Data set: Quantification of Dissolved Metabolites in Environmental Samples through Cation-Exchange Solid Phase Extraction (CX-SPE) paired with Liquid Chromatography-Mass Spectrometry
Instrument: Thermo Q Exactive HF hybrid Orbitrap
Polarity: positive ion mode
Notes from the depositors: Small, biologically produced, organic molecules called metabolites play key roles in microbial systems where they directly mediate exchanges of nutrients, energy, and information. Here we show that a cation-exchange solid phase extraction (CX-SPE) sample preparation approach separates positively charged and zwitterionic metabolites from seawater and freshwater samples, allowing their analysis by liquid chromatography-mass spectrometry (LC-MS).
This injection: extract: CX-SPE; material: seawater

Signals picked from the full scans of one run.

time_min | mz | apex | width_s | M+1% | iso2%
8.64 | 169.097 | 2.7e4 | 35 | - | -
8.64 | 429.199 | 2.6e4 | 20 | - | -
8.64 | 448.164 | 2.5e4 | 41 | - | -
8.64 | 466.991 | 2.5e4 | 19 | - | -
8.64 | 197.981 | 2.2e4 | 11 | - | -
8.64 | 456.156 | 2.0e4 | 12 | - | -
8.64 | 159.031 | 1.8e4 | 7 | - | -
8.65 | 105.045 | 8.6e4 | 17 | - | -
8.65 | 181.033 | 4.4e4 | 82 | - | -
8.65 | 475.143 | 3.4e4 | 21 | - | -
8.65 | 196.097 | 3.3e4 | 13 | - | -
8.65 | 496.221 | 2.1e4 | 10 | - | -
8.65 | 140.959 | 1.9e4 | 7 | - | -
8.65 | 198.186 | 1.9e4 | 5 | - | -
8.68 | 427.155 | 2.0e4 | 11 | - | -
8.70 | 193.010 | 5.8e4 | 10 | - | -
8.70 | 197.027 | 2.4e4 | 12 | - | -
8.70 | 113.034 | 2.2e4 | 8 | - | -
8.70 | 131.163 | 1.7e4 | 20 | - | -
8.72 | 388.124 | 4.5e4 | 9 | - | -
8.73 | 121.029 | 1.8e4 | 4 | - | -
8.75 | 209.015 | 4.3e4 | 7 | - | -
8.75 | 379.172 | 3.3e4 | 107 | - | -
8.75 | 156.051 | 2.7e4 | 9 | - | -
8.75 | 200.112 | 2.4e4 | 14 | - | -
8.75 | 340.619 | 2.0e4 | 9 | - | -
8.75 | 189.020 | 1.9e4 | 22 | - | -
8.76 | 236.149 | 1.4e5 | 15 | 15 | -
8.76 | 133.061 | 7.8e4 | 11 | - | -
8.76 | 106.053 | 6.3e4 | 23 | - | -
8.76 | 174.039 | 5.4e4 | 10 | - | -
8.76 | 154.057 | 3.7e4 | 10 | - | -
8.76 | 138.028 | 1.9e4 | 6 | - | -
8.76 | 168.066 | 1.9e4 | 36 | - | -
8.76 | 137.107 | 1.8e4 | 6 | - | -
8.76 | 252.025 | 1.8e4 | 9 | - | -
8.78 | 195.000 | 5.8e4 | 7 | - | -
8.78 | 113.046 | 2.2e4 | 14 | - | -
8.78 | 398.125 | 1.9e4 | 8 | - | -
8.80 | 148.097 | 1.2e5 | 17 | - | -
8.80 | 179.035 | 7.1e4 | 89 | - | -
8.80 | 420.107 | 5.2e4 | 5 | - | -
8.80 | 173.092 | 2.5e4 | 31 | - | -
8.80 | 88.022 | 2.3e4 | 56 | - | -
8.80 | 475.705 | 2.0e4 | 9 | - | -
8.80 | 227.175 | 1.9e4 | 15 | - | -
8.81 | 136.022 | 5.4e4 | 13 | - | -
8.81 | 439.211 | 4.2e4 | 51 | - | -
8.81 | 184.108 | 2.4e4 | 70 | - | -
8.81 | 411.260 | 1.7e4 | 8 | - | -
8.83 | 607.143 | 3.9e4 | 18 | - | -
8.83 | 267.098 | 3.8e4 | 11 | - | -
8.83 | 100.040 | 3.0e4 | 26 | - | -
8.83 | 115.123 | 2.3e4 | 41 | - | -
8.83 | 438.180 | 1.9e4 | 10 | - | -
8.83 | 127.062 | 1.8e4 | 13 | - | -
8.84 | 721.507 | 1.4e5 | 4 | 42 | -
8.84 | 449.338 | 1.3e5 | 4 | - | -
8.84 | 343.296 | 1.2e5 | 4 | - | -
8.84 | 492.324 | 1.2e5 | 4 | - | -
8.84 | 405.054 | 1.1e5 | 4 | - | -
8.84 | 290.269 | 1.1e5 | 6 | - | -
8.84 | 396.395 | 1.1e5 | 12 | 30 | -
8.84 | 230.248 | 1.1e5 | 5 | - | -
8.84 | 105.045 | 9.3e4 | 9 | - | -
8.84 | 246.243 | 9.2e4 | 4 | - | -
8.84 | 288.290 | 9.1e4 | 4 | - | -
8.84 | 415.212 | 8.5e4 | 4 | - | -
8.84 | 302.306 | 6.7e4 | 5 | - | -
8.84 | 432.238 | 6.3e4 | 7 | - | -
8.84 | 407.050 | 6.1e4 | 6 | - | -
8.84 | 584.159 | 5.9e4 | 16 | - | -
8.84 | 318.301 | 5.1e4 | 8 | - | -
8.84 | 445.383 | 4.2e4 | 17 | - | -
8.84 | 329.280 | 3.7e4 | 35 | - | -
8.84 | 371.092 | 3.7e4 | 21 | - | -
8.84 | 186.222 | 3.4e4 | 8 | - | -
8.84 | 151.098 | 3.3e4 | 50 | - | -
8.84 | 154.097 | 3.2e4 | 46 | - | -
8.84 | 512.504 | 3.0e4 | 8 | - | -
8.84 | 168.113 | 3.0e4 | 26 | - | -
8.84 | 171.076 | 2.9e4 | 21 | - | -
8.84 | 298.176 | 2.3e4 | 38 | - | -
8.84 | 616.264 | 2.1e4 | 30 | - | -
8.84 | 174.087 | 1.9e4 | 8 | - | -
8.84 | 202.108 | 1.7e4 | 8 | - | -
8.84 | 185.129 | 1.7e4 | 7 | - | -
8.86 | 179.085 | 7.2e4 | 11 | - | -
8.86 | 661.573 | 3.6e4 | 11 | - | -
8.86 | 317.171 | 2.8e4 | 123 | - | -
8.86 | 175.108 | 2.7e4 | 17 | - | -
8.86 | 257.165 | 2.7e4 | 24 | - | -
8.86 | 224.092 | 2.6e4 | 26 | - | -
8.86 | 109.102 | 2.2e4 | 38 | - | -
8.86 | 150.092 | 1.9e4 | 12 | - | -
8.86 | 396.168 | 1.9e4 | 17 | - | -
8.87 | 129.102 | 9.9e4 | 17 | - | -
8.87 | 273.148 | 5.6e4 | 14 | - | -
8.87 | 130.050 | 3.5e4 | 12 | - | -
8.87 | 98.061 | 2.7e4 | 88 | - | -
8.87 | 336.147 | 2.4e4 | 18 | - | -
8.87 | 232.137 | 2.3e4 | 28 | - | -
8.87 | 158.118 | 2.2e4 | 83 | - | -
8.87 | 76.076 | 2.1e4 | 10 | - | -
8.89 | 216.095 | 3.4e4 | 16 | - | -
8.89 | 243.113 | 2.8e4 | 5 | - | -
8.89 | 399.347 | 2.5e4 | 129 | - | -
8.89 | 220.133 | 2.2e4 | 8 | - | -
8.89 | 201.087 | 2.2e4 | 24 | - | -
8.89 | 229.199 | 2.2e4 | 23 | - | -
8.89 | 269.035 | 2.1e4 | 13 | - | -
8.89 | 212.323 | 1.9e4 | 11 | - | -
8.90 | 160.097 | 1.2e5 | 18 | - | -
8.90 | 147.076 | 7.7e4 | 13 | - | -
8.90 | 130.086 | 6.5e4 | 69 | - | -
8.90 | 322.959 | 6.4e4 | 8 | - | -
8.90 | 174.055 | 5.5e4 | 8 | - | -
8.90 | 198.055 | 4.4e4 | 7 | - | -
8.90 | 318.004 | 4.1e4 | 8 | - | -
8.90 | 166.086 | 3.8e4 | 20 | - | -
8.90 | 257.105 | 3.5e4 | 7 | - | -
8.90 | 483.935 | 3.4e4 | 7 | - | -
8.90 | 313.048 | 3.0e4 | 6 | - | -
8.90 | 496.006 | 2.8e4 | 7 | - | -
8.90 | 551.074 | 2.7e4 | 9 | - | -
8.90 | 360.915 | 2.7e4 | 7 | - | -
8.90 | 500.963 | 2.6e4 | 8 | - | -
8.90 | 233.112 | 2.5e4 | 18 | - | -
8.90 | 170.118 | 2.4e4 | 75 | - | -
8.90 | 474.025 | 2.3e4 | 5 | - | -
8.90 | 211.867 | 2.0e4 | 24 | - | -
8.90 | 200.103 | 2.0e4 | 25 | - | -
8.90 | 154.087 | 1.9e4 | 4 | - | -
8.92 | 344.941 | 1.4e5 | 11 | - | -
8.92 | 157.028 | 1.3e5 | 8 | - | -
8.92 | 373.071 | 1.3e5 | 12 | - | -
8.92 | 290.073 | 9.8e4 | 9 | - | -
8.92 | 534.047 | 8.7e4 | 12 | - | -
8.92 | 199.939 | 5.8e4 | 13 | - | -
8.92 | 252.138 | 5.7e4 | 13 | - | -
8.92 | 292.015 | 3.3e4 | 20 | - | -
8.92 | 529.092 | 2.9e4 | 7 | - | -
8.92 | 244.118 | 2.8e4 | 68 | - | -
8.92 | 666.893 | 2.7e4 | 8 | - | -
8.92 | 179.010 | 2.7e4 | 4 | - | -
8.92 | 478.980 | 2.3e4 | 7 | - | -
8.92 | 217.107 | 2.2e4 | 6 | - | -
8.92 | 661.937 | 2.1e4 | 5 | - | -
8.94 | 257.153 | 1.4e5 | 14 | - | -
8.94 | 168.069 | 1.1e5 | 18 | - | -
8.94 | 505.917 | 6.6e4 | 10 | - | -
8.94 | 717.005 | 6.5e4 | 12 | - | -
8.94 | 136.022 | 5.1e4 | 10 | - | -
8.94 | 299.160 | 4.8e4 | 30 | - | -
8.94 | 524.216 | 4.7e4 | 28 | - | -
8.94 | 224.992 | 4.3e4 | 14 | - | -
8.94 | 707.094 | 3.3e4 | 7 | - | -
8.94 | 339.986 | 2.9e4 | 7 | - | -
8.94 | 712.049 | 2.7e4 | 10 | - | -
8.94 | 226.108 | 2.6e4 | 25 | - | -
8.94 | 448.194 | 2.4e4 | 16 | - | -
8.94 | 245.096 | 2.4e4 | 71 | - | -
8.94 | 146.081 | 2.3e4 | 17 | - | -
8.94 | 582.085 | 2.2e4 | 8 | - | -
8.94 | 114.066 | 2.1e4 | 11 | - | -
8.94 | 108.081 | 1.9e4 | 9 | - | -
8.94 | 127.062 | 1.9e4 | 14 | - | -
8.94 | 326.160 | 1.9e4 | 11 | - | -
8.94 | 196.080 | 1.8e4 | 9 | - | -
8.95 | 205.947 | 4.7e4 | 16 | - | -
8.95 | 211.294 | 4.6e4 | 30 | - | -
8.95 | 212.901 | 4.4e4 | 34 | - | -
8.95 | 84.081 | 2.7e4 | 82 | - | -
8.95 | 226.053 | 2.7e4 | 78 | - | -
8.95 | 162.076 | 2.6e4 | 19 | - | -
8.95 | 123.081 | 2.2e4 | 99 | - | -
8.95 | 173.071 | 1.9e4 | 24 | - | -
8.95 | 184.170 | 1.8e4 | 22 | - | -
8.97 | 556.029 | 1.4e5 | 14 | 19 | -
8.97 | 315.158 | 6.4e4 | 18 | - | -
8.97 | 475.541 | 3.7e4 | 12 | - | -
8.97 | 128.071 | 2.1e4 | 88 | - | -
8.98 | 767.117 | 6.7e4 | 8 | - | -
8.98 | 140.034 | 5.6e4 | 11 | - | -
8.98 | 581.085 | 4.9e4 | 9 | - | -
8.98 | 273.054 | 3.4e4 | 11 | - | -
8.98 | 210.113 | 2.6e4 | 92 | - | -
8.98 | 245.113 | 2.4e4 | 24 | - | -
8.98 | 239.149 | 1.9e4 | 27 | - | -
8.98 | 219.047 | 1.7e4 | 25 | - | -
9.00 | 500.597 | 5.1e4 | 8 | - | -
9.00 | 136.076 | 4.4e4 | 11 | - | -
9.00 | 382.201 | 2.6e4 | 26 | - | -
9.00 | 261.144 | 2.1e4 | 9 | - | -
9.00 | 153.074 | 1.8e4 | 12 | - | -
9.01 | 182.081 | 1.0e5 | 10 | - | -
9.01 | 420.107 | 4.2e4 | 7 | - | -
9.01 | 411.027 | 2.8e4 | 15 | - | -
9.01 | 492.237 | 2.4e4 | 8 | - | -
9.01 | 165.055 | 2.3e4 | 8 | - | -
9.01 | 153.066 | 2.2e4 | 18 | - | -
9.03 | 525.653 | 5.8e4 | 7 | - | -
9.03 | 554.632 | 2.2e4 | 7 | - | -
9.03 | 225.010 | 2.0e4 | 4 | - | -
9.03 | 394.234 | 1.9e4 | 4 | - | -
9.05 | 211.044 | 5.1e4 | 8 | - | -
9.05 | 179.012 | 4.1e4 | 8 | - | -
9.06 | 185.092 | 2.6e4 | 20 | - | -
9.06 | 216.067 | 2.4e4 | 16 | - | -
9.06 | 657.256 | 2.1e4 | 34 | - | -
9.06 | 195.113 | 2.0e4 | 18 | - | -
9.08 | 131.163 | 2.1e4 | 52 | - | -
9.08 | 179.064 | 1.7e4 | 17 | - | -
9.09 | 105.045 | 8.1e4 | 9 | - | -
9.09 | 179.035 | 7.5e4 | 15 | - | -
9.09 | 106.053 | 5.4e4 | 14 | - | -
9.09 | 474.647 | 2.5e4 | 17 | - | -
9.09 | 93.034 | 2.3e4 | 66 | - | -
9.09 | 198.149 | 2.1e4 | 12 | - | -
9.09 | 275.104 | 2.0e4 | 8 | - | -
9.09 | 252.025 | 1.9e4 | 6 | - | -
9.09 | 217.089 | 1.7e4 | 12 | - | -
9.09 | 157.134 | 1.7e4 | 25 | - | -
9.09 | 180.109 | 1.7e4 | 10 | - | -
9.11 | 177.036 | 1.9e4 | 11 | - | -
9.11 | 186.222 | 1.8e4 | 29 | - | -
9.12 | 461.139 | 9.5e4 | 62 | 21 | -
9.12 | 445.667 | 5.9e4 | 9 | - | -
9.12 | 467.147 | 5.2e4 | 11 | - | -
9.12 | 550.709 | 4.9e4 | 7 | - | -
9.12 | 243.150 | 2.3e4 | 33 | - | -
9.12 | 456.156 | 2.1e4 | 7 | - | -
9.12 | 229.082 | 1.7e4 | 7 | - | -
9.12 | 427.155 | 1.7e4 | 7 | - | -
9.14 | 656.253 | 6.8e4 | 53 | - | -
9.14 | 236.082 | 5.1e4 | 15 | - | -
9.14 | 358.163 | 2.5e4 | 12 | - | -
9.14 | 189.020 | 2.2e4 | 7 | - | -
9.15 | 144.928 | 2.7e4 | 11 | - | -
9.15 | 170.093 | 2.2e4 | 23 | - | -
9.15 | 109.102 | 2.0e4 | 7 | - | -
9.15 | 89.060 | 1.7e4 | 7 | - | -
9.17 | 136.022 | 5.5e4 | 10 | - | -
9.17 | 314.018 | 2.7e4 | 11 | - | -
9.17 | 503.625 | 2.4e4 | 14 | - | -
9.17 | 255.021 | 2.2e4 | 6 | - | -
9.17 | 244.104 | 1.7e4 | 9 | - | -
9.19 | 579.688 | 3.0e4 | 12 | - | -
9.19 | 466.991 | 2.7e4 | 15 | - | -
9.19 | 154.087 | 2.0e4 | 10 | - | -
9.19 | 154.097 | 2.0e4 | 42 | - | -
9.19 | 150.091 | 2.0e4 | 23 | - | -
9.19 | 178.986 | 1.8e4 | 15 | - | -
9.20 | 474.144 | 6.3e4 | 56 | - | -
9.20 | 105.074 | 5.3e4 | 164 | - | -
9.20 | 464.993 | 3.8e4 | 11 | - | -
9.20 | 114.067 | 2.1e4 | 10 | - | -
9.20 | 113.046 | 1.8e4 | 8 | - | -
9.20 | 137.107 | 1.7e4 | 60 | - | -
9.22 | 294.033 | 1.0e5 | 11 | - | -
9.22 | 621.038 | 3.7e4 | 8 | - | -
9.22 | 533.102 | 2.9e4 | 9 | - | -
9.22 | 200.103 | 2.2e4 | 12 | - | -
9.22 | 401.248 | 2.0e4 | 9 | - | -
9.22 | 269.035 | 2.0e4 | 8 | - | -
9.22 | 183.040 | 1.8e4 | 9 | - | -
9.22 | 108.081 | 1.8e4 | 13 | - | -
9.22 | 290.073 | 1.7e4 | 8 | - | -
9.23 | 112.040 | 3.9e4 | 11 | - | -
9.23 | 619.041 | 2.7e4 | 8 | - | -
9.23 | 456.537 | 2.2e4 | 7 | - | -
9.25 | 349.994 | 9.1e4 | 9 | - | -
9.25 | 105.045 | 8.2e4 | 8 | - | -
9.25 | 561.083 | 7.0e4 | 8 | 36 | 64
9.25 | 82.945 | 5.6e4 | 11 | - | -
9.25 | 397.580 | 3.5e4 | 10 | - | -
9.25 | 398.579 | 3.3e4 | 11 | - | -
9.25 | 407.953 | 3.2e4 | 9 | - | -
9.25 | 243.134 | 2.3e4 | 85 | - | -
9.25 | 427.557 | 2.3e4 | 11 | - | -
9.25 | 304.176 | 1.9e4 | 16 | - | -
9.25 | 609.666 | 1.8e4 | 6 | - | -
9.26 | 351.992 | 6.5e4 | 10 | - | -
9.26 | 196.097 | 3.5e4 | 14 | - | -
9.26 | 409.950 | 3.5e4 | 9 | - | -
9.26 | 426.559 | 3.0e4 | 8 | - | -
9.26 | 380.160 | 2.1e4 | 8 | - | -
9.26 | 261.145 | 1.8e4 | 10 | - | -
9.26 | 170.027 | 1.8e4 | 32 | - | -
9.28 | 152.046 | 1.2e5 | 11 | - | -
9.28 | 166.053 | 1.1e5 | 11 | - | -
9.28 | 334.203 | 5.3e4 | 11 | - | -
9.28 | 368.601 | 3.5e4 | 23 | 67 | -
9.28 | 678.996 | 3.0e4 | 39 | - | -
9.28 | 133.983 | 2.7e4 | 5 | - | -
9.28 | 201.092 | 2.5e4 | 8 | - | -
9.28 | 308.010 | 2.2e4 | 9 | - | -
9.28 | 431.148 | 2.2e4 | 8 | - | -
9.28 | 88.022 | 2.1e4 | 23 | - | -
9.28 | 302.305 | 2.1e4 | 18 | - | -
9.28 | 154.050 | 1.8e4 | 20 | - | -
9.31 | 76.103 | 6.4e4 | 11 | - | -
9.31 | 133.061 | 3.4e4 | 21 | - | -
9.31 | 373.095 | 2.2e4 | 9 | - | -
9.31 | 245.113 | 1.8e4 | 17 | - | -
9.33 | 175.108 | 2.9e4 | 100 | - | -
9.33 | 75.097 | 2.2e4 | 8 | - | -
9.34 | 120.096 | 2.7e4 | 8 | - | -
9.34 | 147.022 | 2.2e4 | 7 | - | -
9.34 | 137.071 | 2.0e4 | 48 | - | -
9.34 | 227.175 | 1.8e4 | 23 | - | -
9.36 | 134.081 | 1.4e5 | 15 | - | -
9.36 | 171.063 | 2.6e4 | 11 | - | -
9.36 | 354.337 | 2.4e4 | 7 | - | -
9.36 | 188.035 | 1.8e4 | 8 | - | -
9.37 | 237.071 | 9.5e4 | 9 | - | -
9.37 | 448.162 | 3.3e4 | 19 | - | -
9.37 | 215.088 | 3.0e4 | 18 | - | -
9.37 | 128.057 | 2.7e4 | 13 | - | -
9.37 | 424.124 | 2.3e4 | 10 | - | -
9.37 | 229.199 | 2.1e4 | 36 | - | -
9.37 | 124.112 | 2.1e4 | 8 | - | -
9.37 | 109.102 | 2.1e4 | 11 | - | -
9.37 | 175.098 | 1.7e4 | 7 | - | -
9.39 | 100.051 | 2.7e4 | 35 | - | -
9.39 | 368.042 | 2.2e4 | 6 | - | -
9.39 | 169.097 | 2.1e4 | 29 | - | -
9.39 | 130.061 | 2.0e4 | 23 | - | -
9.41 | 227.205 | 2.4e4 | 22 | - | -
9.41 | 168.113 | 2.2e4 | 40 | - | -
9.41 | 226.108 | 1.8e4 | 19 | - | -
9.41 | 173.092 | 1.8e4 | 16 | - | -
9.42 | 135.044 | 2.8e4 | 26 | - | -
9.42 | 173.071 | 2.2e4 | 67 | - | -
9.42 | 153.077 | 1.8e4 | 4 | - | -
9.44 | 201.087 | 2.0e4 | 26 | - | -
9.45 | 267.081 | 8.9e4 | 12 | - | -
9.45 | 113.046 | 1.8e4 | 4 | - | -
9.45 | 561.209 | 1.8e4 | 8 | - | -
9.47 | 202.108 | 4.8e4 | 19 | - | -
9.47 | 238.093 | 1.8e4 | 8 | - | -
9.50 | 231.109 | 5.9e4 | 8 | - | -
9.50 | 245.186 | 4.8e4 | 14 | - | -
9.50 | 275.277 | 2.4e4 | 27 | - | -
9.50 | 85.040 | 1.9e4 | 47 | - | -
9.50 | 505.221 | 1.9e4 | 23 | - | -
9.50 | 416.373 | 1.8e4 | 11 | - | -
9.52 | 136.022 | 6.0e4 | 19 | - | -
9.52 | 152.071 | 5.3e4 | 23 | - | -
9.52 | 96.056 | 4.8e4 | 25 | - | -
9.52 | 313.996 | 2.1e4 | 42 | - | -
9.52 | 147.076 | 2.0e4 | 20 | - | -
9.52 | 153.102 | 1.8e4 | 19 | - | -
9.52 | 148.112 | 1.7e4 | 36 | - | -
9.53 | 195.038 | 6.7e4 | 8 | - | -
9.53 | 112.062 | 6.0e4 | 13 | - | -
9.53 | 106.053 | 5.3e4 | 16 | - | -
9.53 | 188.092 | 2.7e4 | 21 | - | -
9.53 | 107.071 | 2.5e4 | 137 | - | -
9.53 | 216.067 | 2.3e4 | 53 | - | -
9.53 | 296.053 | 2.3e4 | 6 | - | -
9.53 | 120.081 | 2.1e4 | 16 | - | -
9.53 | 108.081 | 2.0e4 | 7 | - | -
9.53 | 416.216 | 2.0e4 | 8 | - | -
9.53 | 220.133 | 1.7e4 | 12 | - | -
9.53 | 108.045 | 1.7e4 | 24 | - | -
9.53 | 164.092 | 1.7e4 | 7 | - | -
9.55 | 97.051 | 1.8e4 | 15 | - | -
9.55 | 217.118 | 1.7e4 | 10 | - | -
9.56 | 144.102 | 7.5e4 | 16 | - | -
9.56 | 340.123 | 4.5e4 | 42 | - | -
9.56 | 237.076 | 3.0e4 | 49 | - | -
9.56 | 248.124 | 2.1e4 | 23 | - | -
9.56 | 239.149 | 2.0e4 | 7 | - | -
9.56 | 200.103 | 1.9e4 | 15 | - | -
9.56 | 167.093 | 1.8e4 | 23 | - | -
9.56 | 536.165 | 1.7e4 | 16 | - | -
9.58 | 475.143 | 4.0e4 | 53 | - | -
9.58 | 174.113 | 2.3e4 | 49 | - | -
9.58 | 98.097 | 2.1e4 | 53 | - | -
9.58 | 141.066 | 2.0e4 | 21 | - | -
9.58 | 251.223 | 1.8e4 | 41 | - | -
9.58 | 335.158 | 1.8e4 | 27 | - | -
9.58 | 106.065 | 1.8e4 | 22 | - | -
9.59 | 176.067 | 4.8e4 | 18 | - | -
9.59 | 521.217 | 2.7e4 | 104 | - | -
9.59 | 144.081 | 2.0e4 | 8 | - | -
9.59 | 379.591 | 1.7e4 | 8 | - | -
9.61 | 447.159 | 1.3e5 | 46 | - | -
9.61 | 340.619 | 3.3e4 | 24 | - | -
9.61 | 243.149 | 1.9e4 | 17 | - | -
9.61 | 302.305 | 1.8e4 | 25 | - | -
9.61 | 397.398 | 1.7e4 | 17 | - | -
9.63 | 532.721 | 3.2e4 | 65 | - | -
9.63 | 272.152 | 2.3e4 | 17 | - | -
9.63 | 219.047 | 2.1e4 | 13 | - | -
9.63 | 407.050 | 2.0e4 | 25 | - | -
9.64 | 136.021 | 5.9e4 | 21 | - | -
9.64 | 142.123 | 2.3e4 | 78 | - | -
9.66 | 115.050 | 6.6e4 | 11 | - | -
